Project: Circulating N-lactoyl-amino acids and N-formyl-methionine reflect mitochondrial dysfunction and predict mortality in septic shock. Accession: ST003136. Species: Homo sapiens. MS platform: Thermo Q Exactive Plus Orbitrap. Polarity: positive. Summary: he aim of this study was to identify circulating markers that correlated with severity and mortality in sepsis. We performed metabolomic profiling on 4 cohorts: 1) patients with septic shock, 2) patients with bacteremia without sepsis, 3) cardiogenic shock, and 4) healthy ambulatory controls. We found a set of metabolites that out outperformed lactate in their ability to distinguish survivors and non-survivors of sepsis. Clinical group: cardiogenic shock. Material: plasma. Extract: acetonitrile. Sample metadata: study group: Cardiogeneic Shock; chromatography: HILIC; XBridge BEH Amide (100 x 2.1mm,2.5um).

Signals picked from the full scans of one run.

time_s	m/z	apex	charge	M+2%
322	245.107	4.0e5	-	-
322	249.037	3.4e5	-	-
322	160.108	3.0e5	-	-
322	279.048	2.2e5	-	-
322	97.076	1.5e5	-	-
322	283.094	1.1e5	-	-
322	161.100	1.0e5	-	-
322	173.128	1.0e5	-	-
322	168.066	9.3e4	-	-
322	342.191	8.8e4	-	-
322	289.176	8.3e4	-	-
323	225.047	3.2e5	-	-
323	203.139	2.7e5	-	-
323	244.947	2.7e5	-	-
323	230.175	2.5e5	-	-
323	192.102	2.3e5	-	-
323	282.903	2.2e5	-	-
323	190.119	2.0e5	-	-
323	178.119	1.7e5	-	-
323	147.022	1.2e5	-	-
323	114.078	8.7e4	-	-
323	200.128	6.0e4	-	-
325	176.128	3.9e5	-	-
325	199.084	2.6e5	-	-
325	226.972	1.6e5	-	-
325	78.956	1.6e5	-	-
326	218.993	8.6e5	-	-
326	198.053	5.5e5	-	-
326	204.042	3.3e5	-	-
326	376.787	3.1e5	-	-
326	162.899	1.8e5	-	-
326	232.073	1.5e5	-	-
326	476.744	1.4e5	-	-
326	414.743	1.3e5	-	-
326	370.753	1.1e5	-	-
326	183.005	1.0e5	-	-
326	378.785	1.0e5	-	-
327	267.110	1.1e6	1	-
327	242.079	7.7e5	-	-
327	166.951	5.7e5	-	-
327	668.736	4.3e5	-	-
327	195.977	3.8e5	-	-
327	274.910	3.5e5	-	-
327	412.764	3.3e5	-	-
327	376.806	3.0e5	-	-
327	340.056	2.9e5	-	-
327	474.764	2.7e5	-	-
327	191.982	2.6e5	-	-
327	356.855	2.4e5	-	-
327	632.760	2.3e5	-	-
327	218.042	2.0e5	-	-
327	365.087	2.0e5	-	-
327	179.982	1.8e5	-	-
327	136.954	1.5e5	-	-
327	510.741	1.4e5	-	-
327	237.040	1.3e5	-	-
327	414.762	1.1e5	-	-
327	168.949	9.0e4	-	-
328	330.818	1.2e6	-	-
328	256.982	9.5e5	1	13
328	112.896	8.6e5	-	-
328	374.809	7.6e5	-	-
328	414.897	6.8e5	-	-
328	472.785	6.6e5	-	-
328	138.919	6.0e5	-	-
328	276.850	5.4e5	-	-
328	630.781	4.8e5	-	-
328	428.795	4.4e5	-	-
328	488.835	4.2e5	-	-
328	570.761	4.0e5	-	-
328	279.110	3.5e5	-	-
328	121.923	3.4e5	-	-
328	376.825	3.4e5	-	-
328	294.879	3.4e5	-	-
328	84.911	3.1e5	-	-
328	608.718	3.1e5	1	48
328	768.714	3.0e5	-	-
328	766.712	2.9e5	-	-
328	474.783	2.7e5	-	-
328	220.941	2.7e5	-	-
328	632.782	2.6e5	-	-
328	687.724	2.6e5	-	-
328	532.806	2.6e5	-	-
328	109.917	2.5e5	-	-
328	114.893	2.5e5	-	-
328	706.694	2.4e5	-	-
328	638.737	2.3e5	-	-
328	416.855	2.3e5	-	-
328	474.802	2.2e5	-	-
328	785.701	2.2e5	-	-
328	263.002	2.0e5	-	-
328	308.849	2.0e5	-	-
328	416.895	1.9e5	-	-
328	312.061	1.8e5	-	-
328	169.961	1.8e5	-	-
328	624.748	1.8e5	-	-
328	722.726	1.6e5	-	-
328	514.872	1.5e5	-	-
328	148.940	1.5e5	-	-
328	534.804	1.4e5	-	-
328	617.770	1.4e5	-	-
328	212.956	1.4e5	-	-
328	222.899	1.4e5	-	-
328	534.785	1.3e5	-	-
328	196.961	1.3e5	-	-
328	572.741	1.2e5	-	-
328	315.879	1.2e5	-	-
328	650.786	1.1e5	-	-
328	454.832	1.1e5	-	-
328	588.750	9.9e4	-	-
329	122.924	1.3e6	-	-
329	334.873	1.2e6	-	-
329	764.737	1.2e6	1	57
329	628.802	1.1e6	1	52
329	486.837	1.0e6	-	-
329	532.844	9.7e5	1	13
329	318.878	9.5e5	1	33
329	530.826	8.9e5	1	46
329	822.778	8.2e5	-	-
329	862.714	7.7e5	1	82
329	434.866	7.5e5	-	-
329	630.822	7.5e5	1	-
329	220.901	7.2e5	-	-
329	584.814	5.8e5	-	-
329	824.777	5.5e5	-	-
329	388.860	4.5e5	-	-
329	960.690	4.5e5	-	-
329	920.756	3.8e5	-	-
329	962.685	3.5e5	-	-
329	610.851	3.3e5	-	-
329	512.874	3.1e5	-	-
329	586.812	3.0e5	-	-
329	804.670	2.7e5	-	-
329	432.851	2.6e5	-	-
329	728.800	2.5e5	-	-
329	716.747	2.2e5	-	-
329	670.759	2.2e5	-	-
329	138.933	2.2e5	-	-
329	618.770	2.2e5	-	-
329	514.832	2.2e5	-	-
329	736.713	2.1e5	1	-
329	124.923	2.1e5	-	-
329	715.748	2.1e5	-	-
329	826.774	2.1e5	-	-
329	922.754	2.0e5	-	-
329	98.926	1.9e5	-	-
329	717.744	1.8e5	-	-
329	572.780	1.7e5	-	-
329	526.772	1.6e5	-	-
329	236.903	1.5e5	-	-
329	390.858	1.5e5	-	-
329	589.750	1.5e5	-	-
329	902.648	1.5e5	-	-
329	276.868	1.5e5	-	-
329	83.222	1.3e5	-	-
329	110.027	1.3e5	-	-
329	310.847	1.3e5	-	-
329	756.680	1.2e5	-	-
329	490.833	1.2e5	-	-
329	552.808	1.1e5	-	-
331	655.851	1.1e6	-	-
331	207.978	8.3e5	-	-
331	657.851	5.9e5	-	-
331	756.837	4.9e5	-	-
331	178.880	4.6e5	-	-
331	265.035	4.3e5	-	-
331	336.872	3.9e5	-	-
331	670.736	2.4e5	-	-
331	189.123	2.3e5	-	-
331	854.815	2.3e5	-	-
331	176.865	2.0e5	-	-
331	123.920	1.7e5	-	-
331	79.990	1.6e5	-	-
331	708.694	1.4e5	-	-
331	355.012	1.0e5	-	-
331	209.976	1.0e5	-	-
331	434.849	1.0e5	-	-
332	268.952	1.1e6	-	-
332	557.874	9.4e5	-	-
332	660.862	8.1e5	-	-
332	562.882	7.4e5	-	-
332	298.990	6.9e5	-	-
332	464.905	6.0e5	-	-
332	687.887	4.5e5	-	-
332	559.873	4.3e5	-	-
332	77.927	4.3e5	-	-
332	592.920	3.4e5	-	-
332	698.796	2.9e5	-	-
332	332.911	2.7e5	-	-
332	136.951	2.4e5	-	-
332	758.837	1.9e5	-	-
332	86.909	1.8e5	-	-
332	518.874	1.8e5	-	-
332	504.840	1.5e5	-	-
332	265.951	1.5e5	-	-
332	591.909	1.5e5	-	-
332	365.916	1.3e5	-	-
332	170.058	1.2e5	-	-
332	227.079	1.0e5	-	-
332	79.925	7.4e4	-	-
333	322.920	1.2e6	-	-
333	459.897	8.8e5	-	-
333	396.967	7.6e5	-	-
333	224.943	7.2e5	-	-
333	295.980	7.0e5	-	-
333	393.957	6.7e5	-	-
333	404.865	6.7e5	-	-
333	319.910	5.2e5	-	-
333	265.942	4.9e5	-	-
333	376.017	4.9e5	-	-
333	690.897	4.5e5	-	-
333	589.910	3.9e5	-	-
333	401.855	3.8e5	-	-
333	136.994	3.6e5	-	-
333	502.842	3.5e5	-	-
333	221.933	3.5e5	-	-
333	324.918	3.3e5	-	-
333	461.895	3.0e5	-	-
333	406.864	2.1e5	-	-
333	562.863	2.1e5	-	-
333	499.832	2.0e5	-	-
333	735.888	1.9e5	-	-
333	600.819	1.8e5	-	-
333	321.908	1.6e5	-	-
333	420.897	1.5e5	-	-
333	695.784	1.4e5	-	-
333	303.879	1.3e5	-	-
333	121.916	1.3e5	-	-
333	137.946	1.1e5	-	-
333	235.037	1.1e5	-	-
333	896.745	1.1e5	-	-
334	599.896	1.2e6	-	-
334	441.958	9.5e5	-	-
334	435.979	8.0e5	-	-
334	177.879	7.7e5	-	-
334	334.992	7.5e5	-	-
334	139.942	7.2e5	-	-
334	697.873	6.1e5	-	-
334	601.895	5.6e5	-	-
334	263.954	4.9e5	-	-
334	539.935	4.9e5	-	-
334	415.029	4.8e5	-	-
334	533.955	4.4e5	-	-
334	208.986	4.2e5	-	-
334	631.933	4.0e5	-	-
334	503.917	4.0e5	-	-
334	432.969	3.9e5	-	-
334	729.909	3.8e5	-	-
334	699.873	3.5e5	-	-
334	308.984	3.2e5	-	-
334	136.958	3.1e5	-	-
334	637.911	2.8e5	-	-
334	443.956	2.6e5	-	-
334	366.910	2.5e5	-	-
334	136.931	2.3e5	-	-
334	307.945	2.0e5	-	-
334	541.933	1.6e5	-	-
334	445.875	1.6e5	-	-
334	367.150	1.5e5	-	-
334	564.882	1.4e5	-	-
334	293.885	1.3e5	-	-
334	145.050	1.1e5	-	-
334	348.957	1.1e5	-	-
334	543.852	1.1e5	-	-
335	133.074	9.4e5	-	-
335	171.030	8.6e5	-	-
335	343.921	6.4e5	-	-
335	176.869	5.8e5	-	-
335	345.900	4.9e5	-	-
335	247.942	4.6e5	-	-
335	193.037	4.2e5	-	-
335	443.877	4.1e5	-	-
335	279.051	2.6e5	-	-
335	189.978	2.4e5	-	-
335	541.854	2.3e5	-	-
335	192.014	2.2e5	-	-
335	216.042	1.9e5	-	-
335	301.970	1.7e5	-	-
335	122.071	1.7e5	-	-
335	216.063	1.5e5	-	-
336	241.095	4.6e5	-	-
336	203.139	3.7e5	-	-
336	203.175	2.0e5	-	-
336	572.760	1.8e5	-	-
336	430.793	1.5e5	-	-
337	396.022	1.2e6	-	-
337	189.100	1.1e6	-	-
337	369.093	8.9e5	-	-
337	405.078	7.9e5	-	-
337	493.999	6.9e5	-	-
337	118.061	3.4e5	-	-
337	363.986	3.2e5	-	-
337	503.055	2.7e5	-	-
337	309.100	2.5e5	-	-
337	572.740	1.8e5	-	-
337	407.076	1.5e5	-	-
337	495.997	1.3e5	-	-
337	180.878	1.2e5	-	-
337	207.145	1.1e5	-	-
339	203.087	1.2e6	1	-
339	208.118	8.5e5	-	-
339	178.951	7.2e5	-	-
339	288.074	6.1e5	-	-
339	326.030	3.9e5	-	-
339	276.928	2.7e5	-	-
339	210.122	2.3e5	-	-
339	336.001	2.3e5	-	-
339	398.020	2.1e5	-	-
339	391.931	2.0e5	-	-
339	213.063	1.6e5	-	-
339	242.967	1.5e5	-	-
339	294.095	1.4e5	-	-
339	414.762	1.4e5	-	-
339	126.022	1.2e5	-	-
339	104.071	8.4e4	-	-
339	127.039	7.9e4	-	-
340	102.055	1.2e6	-	-
340	276.831	6.8e5	-	-
340	197.975	5.3e5	-	-
340	376.787	5.1e5	-	-
340	175.108	4.6e5	-	-
340	293.954	4.1e5	-	-
340	331.910	1.9e5	-	-
340	162.135	1.8e5	-	-
340	205.118	1.5e5	-	-
340	370.753	1.4e5	-	-
340	153.066	1.2e5	-	-
340	338.832	1.1e5	-	-
340	72.081	9.7e4	-	-
341	314.787	9.1e5	-	-
341	232.842	8.0e5	-	-
341	237.181	7.9e5	-	-
341	341.330	6.7e5	-	-
341	355.011	5.5e5	-	-
341	233.933	5.5e5	-	-
341	222.940	5.4e5	-	-
341	246.237	3.6e5	-	-
341	234.840	3.0e5	-	-
341	200.081	2.9e5	-	-
341	392.967	2.7e5	-	-
341	201.065	2.5e5	-	-
341	476.744	2.3e5	-	-
341	414.743	2.3e5	-	-
341	278.829	2.1e5	-	-
341	146.081	1.5e5	-	-
342	163.110	1.2e6	-	-
342	74.060	1.1e6	-	-
342	102.091	8.0e5	-	-
342	124.087	5.2e5	-	-
342	172.166	4.9e5	-	-
342	160.133	4.2e5	-	-
342	103.039	3.6e5	-	-
342	161.128	2.5e5	-	-
342	111.148	2.1e5	-	-
343	274.910	7.0e5	-	-
343	204.123	2.6e5	-	-
343	241.154	2.3e5	-	-
343	330.139	1.4e5	-	-
344	382.949	1.3e6	-	-
344	78.046	9.9e5	-	-
344	182.058	8.5e5	-	-
344	154.059	7.8e5	-	-
344	122.964	7.6e5	-	-
344	136.048	7.0e5	-	-
344	464.952	6.3e5	-	-
344	76.039	6.2e5	-	-
344	255.033	5.5e5	-	-
344	244.960	4.1e5	-	-
344	339.038	4.0e5	-	-
344	351.068	2.8e5	-	-
344	361.019	2.2e5	-	-
346	275.154	1.2e6	-	-
346	307.970	1.2e6	-	-
346	204.013	1.1e6	-	-
346	241.998	1.0e6	-	-
346	244.005	9.4e5	-	-
346	282.071	9.0e5	-	-
346	176.041	7.7e5	-	-
346	137.029	6.9e5	-	-
346	348.100	6.2e5	-	-
346	301.990	5.5e5	-	-
346	368.972	5.2e5	-	-
346	328.035	5.2e5	-	-
346	718.947	4.8e5	-	-
346	291.127	4.8e5	-	-
346	246.032	4.5e5	-	-
346	166.084	3.0e5	-	-
347	366.012	1.3e6	-	-
347	309.977	1.2e6	-	-
347	530.018	1.2e6	-	-
347	532.025	1.2e6	-	-
347	202.006	1.0e6	-	-
347	134.019	9.3e5	-	-
347	391.980	7.3e5	-	-
347	104.956	6.6e5	-	-
347	612.020	6.2e5	-	-
347	389.973	6.1e5	-	-
347	555.986	5.6e5	-	-
347	473.983	5.5e5	-	-
347	546.955	5.2e5	-	-
